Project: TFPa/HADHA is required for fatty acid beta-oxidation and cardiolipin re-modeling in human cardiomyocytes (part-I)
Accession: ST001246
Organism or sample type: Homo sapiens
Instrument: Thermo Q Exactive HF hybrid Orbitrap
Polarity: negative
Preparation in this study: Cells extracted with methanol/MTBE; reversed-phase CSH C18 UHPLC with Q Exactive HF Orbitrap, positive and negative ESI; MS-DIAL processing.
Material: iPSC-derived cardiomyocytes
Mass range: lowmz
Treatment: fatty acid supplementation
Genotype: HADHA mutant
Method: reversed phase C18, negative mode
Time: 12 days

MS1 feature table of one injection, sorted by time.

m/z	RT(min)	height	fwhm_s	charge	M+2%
134.046	12.68	1.1e6	18	-	-
340.940	12.68	8.1e5	5	1	-
117.918	12.68	2.7e5	7	-	-
407.283	12.68	2.7e5	2	-	-
286.000	12.68	2.3e5	11	-	-
165.018	12.68	1.3e5	5	-	-
358.151	12.68	1.0e6	8	-	-
273.979	12.68	6.0e5	11	-	-
272.096	12.68	5.3e5	4	-	-
166.032	12.68	4.9e5	4	-	-
269.088	12.68	4.8e5	8	-	-
316.104	12.68	4.6e5	8	-	-
145.049	12.68	2.8e5	5	-	-
142.943	12.68	2.6e5	5	-	-
220.020	12.68	2.3e5	3	-	-
595.048	12.68	1.9e5	2	-	-
379.269	12.68	1.8e5	3	-	-
159.938	12.68	1.8e5	8	-	-
171.066	12.68	1.3e5	4	-	-
134.963	12.68	1.3e5	2	-	-
344.135	12.69	4.8e5	5	1	-
118.040	12.69	3.6e5	8	-	-
256.973	12.69	3.5e5	4	-	-
132.966	12.69	3.4e5	3	-	-
159.985	12.69	2.5e5	5	-	-
173.006	12.69	2.3e5	2	-	-
302.089	12.69	2.1e5	5	-	-
341.109	12.69	1.6e5	2	-	-
155.001	12.69	1.6e5	3	-	-
170.990	12.69	1.4e5	3	-	-
412.967	12.70	1.2e6	1	-	-
157.011	12.70	7.6e5	3	-	-
142.995	12.70	7.0e5	2	-	-
226.963	12.70	5.5e5	3	-	-
188.971	12.70	3.3e5	2	-	-
155.990	12.70	3.2e5	1	-	-
170.006	12.70	2.8e5	2	-	-
102.956	12.70	2.7e5	2	-	-
307.002	12.70	2.4e5	2	-	-
252.947	12.70	2.3e5	2	-	-
334.950	12.70	2.3e5	2	-	-
212.056	12.70	2.1e5	3	-	-
308.966	12.70	1.5e5	3	-	-
455.014	12.71	9.3e5	1	-	-
387.026	12.71	9.1e5	1	-	-
202.987	12.71	8.9e5	3	-	-
494.970	12.71	7.6e5	2	-	-
523.001	12.71	7.3e5	1	-	-
156.990	12.71	5.7e5	3	-	-
201.025	12.71	4.9e5	3	-	-
299.006	12.71	4.9e5	2	-	-
129.975	12.71	4.8e5	2	-	-
240.978	12.71	4.1e5	10	-	-
398.988	12.71	4.1e5	2	-	-
284.991	12.71	3.7e5	2	-	-
384.972	12.71	3.7e5	1	-	-
469.030	12.71	2.9e5	1	-	-
270.975	12.71	2.8e5	2	-	-
154.995	12.71	2.7e5	4	-	-
125.042	12.71	2.6e5	3	-	-
187.009	12.71	2.0e5	2	-	-
266.963	12.71	1.9e5	2	-	-
348.966	12.71	1.8e5	2	-	-
390.969	12.71	1.5e5	2	-	-
322.982	12.71	1.5e5	3	-	-
546.963	12.71	1.3e5	2	-	-
331.000	12.71	3.4e5	3	-	-
220.960	12.71	3.2e5	3	-	-
413.003	12.71	2.8e5	2	-	-
298.130	12.71	2.4e5	11	-	-
480.990	12.71	2.3e5	2	-	-
174.954	12.71	2.0e5	2	-	-
248.997	12.72	2.2e5	2	-	-
256.083	12.72	1.4e5	5	-	-
116.933	12.73	8.2e5	2	-	-
123.901	12.74	4.5e5	3	-	-
359.154	12.74	1.7e5	6	-	-
393.296	12.75	1.3e5	6	-	-
387.063	12.75	1.3e5	4	-	-
212.133	12.75	5.8e5	6	-	-
185.911	12.75	1.9e5	5	-	-
282.948	12.75	1.7e5	6	-	-
329.021	12.75	1.5e5	5	-	-
212.059	12.76	3.7e5	11	-	-
200.945	12.76	1.9e5	5	-	-
212.015	12.77	5.2e5	5	-	-
364.952	12.77	1.4e5	3	-	-
258.901	12.78	3.3e5	4	-	-
200.858	12.78	3.3e5	4	-	-
198.897	12.78	2.6e5	9	-	-
387.026	12.78	2.3e5	4	-	-
492.991	12.78	1.7e5	7	-	-
396.972	12.78	1.4e5	6	-	-
431.193	12.78	1.3e5	5	-	-
212.128	12.79	3.4e5	4	-	-
211.227	12.79	1.6e5	15	-	-
134.893	12.80	9.1e5	3	-	-
283.969	12.80	4.1e5	8	-	-
118.040	12.80	3.7e5	4	-	-
200.892	12.80	2.3e5	9	-	-
117.927	12.80	4.8e5	12	-	-
130.040	12.80	3.0e5	14	-	-
411.024	12.82	1.5e5	11	-	-
134.894	12.85	8.1e5	5	-	-
115.920	12.86	1.1e6	3	-	-
141.000	12.86	4.6e5	6	-	-
212.134	12.89	4.8e5	5	-	-
211.230	12.89	1.4e5	4	-	-
211.227	12.92	2.0e5	4	-	-
212.928	12.92	1.8e5	4	-	-
118.968	12.92	1.4e5	9	-	-
106.040	12.93	4.8e5	8	-	-
121.040	12.96	1.9e5	19	-	-
